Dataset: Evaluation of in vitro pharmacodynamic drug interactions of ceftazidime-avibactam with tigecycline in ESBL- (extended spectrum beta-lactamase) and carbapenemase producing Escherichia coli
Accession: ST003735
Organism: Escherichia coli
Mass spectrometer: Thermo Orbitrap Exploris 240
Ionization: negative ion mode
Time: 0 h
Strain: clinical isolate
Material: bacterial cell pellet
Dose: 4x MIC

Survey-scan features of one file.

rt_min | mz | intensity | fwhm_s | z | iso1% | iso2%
18.68 | 116.929 | 7.0e5 | 9 | - | - | -
18.68 | 65.015 | 4.5e5 | 2 | - | - | -
18.68 | 145.052 | 9.6e4 | 4 | - | - | -
18.68 | 157.052 | 9.0e4 | 4 | - | - | -
18.70 | 167.837 | 3.4e5 | 8 | - | - | -
18.70 | 171.832 | 1.3e5 | 14 | - | - | -
18.73 | 65.015 | 4.6e5 | 8 | - | - | -
18.74 | 155.002 | 9.3e5 | 8 | - | - | -
18.74 | 186.079 | 1.1e5 | 3 | - | - | -
18.74 | 175.063 | 6.5e4 | 4 | - | - | -
18.75 | 61.018 | 2.1e6 | 3 | - | - | -
18.75 | 141.017 | 6.6e5 | 8 | - | - | -
18.77 | 107.036 | 1.5e5 | 3 | - | - | -
18.77 | 124.052 | 1.1e5 | 11 | - | - | -
18.77 | 107.045 | 9.1e4 | 4 | - | - | -
18.78 | 134.895 | 3.5e5 | 25 | - | - | -
18.80 | 73.030 | 6.4e5 | 4 | - | - | -
18.82 | 61.018 | 2.1e6 | 4 | - | - | -
18.82 | 73.030 | 6.7e5 | 6 | - | - | -
18.82 | 194.908 | 8.3e4 | 12 | - | - | -
18.86 | 106.041 | 1.5e6 | 3 | - | - | -
18.86 | 109.041 | 2.1e5 | 3 | - | - | -
18.86 | 107.036 | 1.3e5 | 3 | - | - | -
18.86 | 145.052 | 1.0e5 | 3 | - | - | -
18.86 | 132.057 | 9.4e4 | 3 | - | - | -
18.86 | 120.057 | 6.8e4 | 3 | - | - | -
18.86 | 61.021 | 6.2e4 | 6 | - | - | -
18.87 | 86.000 | 1.4e5 | 43 | - | - | -
18.90 | 141.017 | 6.3e5 | 7 | - | - | -
18.90 | 83.025 | 3.9e5 | 4 | - | - | -
18.90 | 179.038 | 2.0e5 | 14 | - | - | -
18.91 | 61.018 | 2.1e6 | 6 | - | - | -
18.93 | 171.068 | 1.2e5 | 3 | - | - | -
18.93 | 186.079 | 1.0e5 | 3 | - | - | -
18.93 | 198.079 | 8.2e4 | 4 | - | - | -
18.93 | 172.063 | 6.5e4 | 4 | - | - | -
18.94 | 163.063 | 1.0e5 | 4 | - | - | -
18.94 | 159.068 | 7.3e4 | 3 | - | - | -
18.95 | 83.025 | 6.5e5 | 4 | - | - | -
18.95 | 107.036 | 1.8e5 | 2 | - | - | -
18.95 | 145.052 | 1.6e5 | 2 | - | - | -
18.95 | 132.057 | 1.3e5 | 3 | - | - | -
18.95 | 130.041 | 1.1e5 | 3 | - | - | -
18.95 | 107.045 | 1.1e5 | 2 | - | - | -
18.95 | 118.041 | 9.1e4 | 3 | - | - | -
18.95 | 131.036 | 7.4e4 | 2 | - | - | -
18.95 | 134.036 | 7.3e4 | 3 | - | - | -
18.95 | 133.052 | 6.7e4 | 3 | - | - | -
18.95 | 148.052 | 6.6e4 | 3 | - | - | -
18.95 | 121.052 | 6.6e4 | 3 | - | - | -
18.97 | 60.017 | 8.1e4 | 4 | - | - | -
18.98 | 155.002 | 9.3e5 | 9 | - | - | -
18.98 | 85.030 | 1.7e5 | 31 | - | - | -
18.99 | 61.018 | 2.1e6 | 11 | - | - | -
18.99 | 116.929 | 7.5e5 | 28 | - | - | -
19.01 | 61.018 | 1.9e6 | 4 | - | - | -
19.04 | 66.010 | 7.8e4 | 5 | - | - | -
19.05 | 65.015 | 9.4e5 | 4 | - | - | -
19.05 | 106.041 | 7.9e5 | 4 | - | - | -
19.05 | 90.010 | 7.3e4 | 4 | - | - | -
19.06 | 61.018 | 2.1e6 | 4 | - | - | -
19.06 | 83.025 | 8.3e5 | 6 | - | - | -
19.07 | 132.057 | 2.5e5 | 3 | - | - | -
19.07 | 145.052 | 2.1e5 | 3 | - | - | -
19.07 | 107.045 | 1.9e5 | 3 | - | - | -
19.07 | 147.068 | 9.9e4 | 3 | - | - | -
19.07 | 138.067 | 6.5e4 | 2 | - | - | -
19.09 | 155.002 | 9.5e5 | 8 | - | - | -
19.09 | 83.025 | 5.3e5 | 6 | - | - | -
19.16 | 106.041 | 1.3e6 | 3 | - | - | -
19.16 | 171.068 | 2.1e5 | 3 | 1 | 7 | -
19.16 | 198.079 | 1.0e5 | 3 | - | - | -
19.16 | 225.090 | 7.5e4 | 3 | - | - | -
19.16 | 213.090 | 7.3e4 | 3 | - | - | -
19.16 | 183.068 | 7.0e4 | 3 | - | - | -
19.18 | 107.036 | 3.0e5 | 3 | - | - | -
19.18 | 66.010 | 2.1e5 | 3 | - | - | -
19.18 | 145.052 | 1.7e5 | 3 | - | - | -
19.18 | 67.030 | 1.3e5 | 3 | - | - | -
19.18 | 65.999 | 1.2e5 | 3 | - | - | -
19.18 | 131.036 | 1.2e5 | 3 | - | - | -
19.18 | 90.010 | 1.1e5 | 3 | - | - | -
19.18 | 108.020 | 6.9e4 | 3 | - | - | -
19.19 | 83.025 | 1.0e6 | 9 | - | - | -
19.20 | 155.002 | 9.0e5 | 13 | - | - | -
19.20 | 65.015 | 7.2e5 | 3 | - | - | -
19.20 | 119.017 | 3.3e5 | 29 | - | - | -
19.25 | 141.017 | 6.3e5 | 6 | - | - | -
19.25 | 61.988 | 6.5e4 | 12 | - | - | -
19.26 | 85.030 | 2.2e5 | 21 | - | - | -
19.27 | 157.124 | 1.9e5 | 43 | - | - | -
19.27 | 171.832 | 1.7e5 | 42 | - | - | -
19.31 | 141.017 | 6.5e5 | 5 | - | - | -
19.32 | 66.010 | 1.4e5 | 2 | - | - | -
19.35 | 116.929 | 7.2e5 | 4 | - | - | -
19.38 | 169.834 | 3.8e5 | 31 | - | - | -
19.39 | 155.002 | 9.2e5 | 4 | - | - | -
19.39 | 83.025 | 7.3e5 | 8 | - | - | -
19.40 | 171.068 | 4.1e5 | 3 | 1 | 8 | -
19.40 | 157.052 | 2.8e5 | 3 | - | - | -
19.40 | 186.079 | 2.6e5 | 3 | - | - | -
19.40 | 159.068 | 2.3e5 | 3 | - | - | -
19.40 | 198.079 | 2.0e5 | 3 | - | - | -
19.40 | 172.063 | 1.6e5 | 3 | - | - | -
19.40 | 213.090 | 1.6e5 | 3 | - | - | -
19.40 | 173.083 | 1.5e5 | 3 | - | - | -
19.40 | 210.079 | 1.3e5 | 4 | - | - | -
19.40 | 189.078 | 1.2e5 | 3 | - | - | -
19.40 | 184.063 | 1.1e5 | 4 | - | - | -
19.40 | 225.090 | 1.1e5 | 3 | - | - | -
19.40 | 185.083 | 1.1e5 | 3 | - | - | -
19.40 | 200.094 | 1.1e5 | 3 | - | - | -
19.40 | 177.078 | 1.0e5 | 3 | - | - | -
19.40 | 212.094 | 1.0e5 | 3 | - | - | -
19.40 | 162.067 | 9.5e4 | 3 | - | - | -
19.40 | 131.036 | 9.3e4 | 3 | - | - | -
19.40 | 183.068 | 9.2e4 | 3 | - | - | -
19.40 | 237.089 | 9.0e4 | 4 | - | - | -
19.40 | 190.074 | 8.7e4 | 3 | - | - | -
19.40 | 202.074 | 7.7e4 | 5 | - | - | -
19.40 | 214.074 | 7.7e4 | 3 | - | - | -
19.40 | 196.063 | 7.6e4 | 3 | - | - | -
19.40 | 216.089 | 7.6e4 | 3 | - | - | -
19.40 | 187.063 | 7.5e4 | 3 | - | - | -
19.40 | 173.047 | 7.0e4 | 4 | - | - | -
19.40 | 156.057 | 6.9e4 | 3 | - | - | -
19.40 | 188.094 | 6.6e4 | 4 | - | - | -
19.40 | 169.052 | 6.5e4 | 4 | - | - | -
19.40 | 205.073 | 6.3e4 | 3 | - | - | -
19.40 | 211.074 | 6.2e4 | 6 | - | - | -
19.43 | 196.905 | 7.0e4 | 93 | - | - | -
19.44 | 155.002 | 8.5e5 | 4 | - | - | -
19.44 | 66.010 | 2.1e5 | 2 | - | - | -
19.44 | 131.036 | 6.4e4 | 3 | - | - | -
19.46 | 141.017 | 6.5e5 | 9 | - | - | -
19.47 | 65.015 | 1.1e6 | 17 | - | - | -
19.47 | 90.010 | 8.9e4 | 4 | - | - | -
19.48 | 116.929 | 6.7e5 | 9 | - | - | -
19.48 | 694.988 | 7.0e4 | 11 | - | - | -
19.50 | 61.018 | 2.1e6 | 4 | - | - | -
19.50 | 73.030 | 8.3e5 | 14 | - | - | -
19.53 | 85.030 | 2.3e5 | 19 | - | - | -
19.54 | 61.018 | 2.0e6 | 4 | - | - | -
19.55 | 109.041 | 6.6e5 | 3 | 1 | 4 | -
19.55 | 91.030 | 5.8e5 | 3 | 1 | 4 | -
19.55 | 107.036 | 5.1e5 | 3 | - | - | -
19.55 | 145.052 | 4.1e5 | 3 | - | - | -
19.55 | 132.057 | 3.4e5 | 3 | - | - | -
19.55 | 171.068 | 3.1e5 | 4 | - | - | -
19.55 | 107.044 | 3.1e5 | 3 | - | - | -
19.55 | 124.052 | 2.8e5 | 3 | - | - | -
19.55 | 92.025 | 2.7e5 | 3 | - | - | -
19.55 | 163.063 | 2.5e5 | 3 | - | - | -
19.55 | 120.057 | 2.4e5 | 3 | - | - | -
19.55 | 130.041 | 2.3e5 | 3 | - | - | -
19.55 | 159.068 | 2.2e5 | 3 | - | - | -
19.55 | 118.041 | 2.1e5 | 3 | - | - | -
19.55 | 186.079 | 2.0e5 | 4 | 1 | 10 | -
19.55 | 133.052 | 1.9e5 | 3 | - | - | -
19.55 | 148.052 | 1.8e5 | 3 | - | - | -
19.55 | 131.036 | 1.7e5 | 3 | - | - | -
19.55 | 82.030 | 1.7e5 | 3 | - | - | -
19.55 | 105.046 | 1.7e5 | 3 | - | - | -
19.55 | 198.079 | 1.6e5 | 4 | - | - | -
19.55 | 123.057 | 1.5e5 | 3 | - | - | -
19.55 | 97.041 | 1.4e5 | 3 | - | - | -
19.55 | 147.068 | 1.4e5 | 3 | - | - | -
19.55 | 67.030 | 1.4e5 | 3 | - | - | -
19.55 | 121.052 | 1.4e5 | 3 | - | - | -
19.55 | 65.999 | 1.3e5 | 3 | - | - | -
19.55 | 136.052 | 1.3e5 | 3 | - | - | -
19.55 | 175.063 | 1.2e5 | 3 | - | - | -
19.55 | 172.063 | 1.2e5 | 4 | - | - | -
19.55 | 122.036 | 1.1e5 | 3 | - | - | -
19.55 | 150.067 | 1.1e5 | 3 | - | - | -
19.55 | 173.083 | 1.1e5 | 3 | - | - | -
19.55 | 134.036 | 1.0e5 | 3 | - | - | -
19.55 | 189.078 | 1.0e5 | 4 | - | - | -
19.55 | 134.072 | 1.0e5 | 3 | 1 | 16 | -
19.55 | 162.067 | 1.0e5 | 3 | - | - | -
19.55 | 138.067 | 1.0e5 | 3 | - | - | -
19.55 | 110.036 | 9.7e4 | 3 | - | - | -
19.55 | 183.068 | 9.7e4 | 4 | - | - | -
19.55 | 225.089 | 9.5e4 | 4 | - | - | -
19.55 | 144.057 | 9.3e4 | 3 | - | - | -
19.55 | 116.026 | 8.7e4 | 3 | - | - | -
19.55 | 107.025 | 8.5e4 | 3 | - | - | -
19.55 | 104.026 | 8.4e4 | 3 | - | - | -
19.55 | 146.073 | 8.4e4 | 3 | - | - | -
19.55 | 200.094 | 7.8e4 | 4 | - | - | -
19.55 | 184.063 | 7.7e4 | 4 | - | - | -
19.55 | 96.057 | 7.1e4 | 3 | - | - | -
19.55 | 161.083 | 7.0e4 | 3 | - | - | -
19.55 | 108.057 | 6.5e4 | 3 | - | - | -
19.56 | 61.018 | 2.0e6 | 4 | - | - | -
19.56 | 90.010 | 6.6e4 | 3 | - | - | -
19.58 | 61.989 | 7.7e4 | 2 | - | - | -
19.60 | 141.017 | 6.2e5 | 9 | - | - | -
19.61 | 61.018 | 2.0e6 | 3 | - | - | -
19.61 | 106.041 | 1.3e6 | 6 | - | - | -
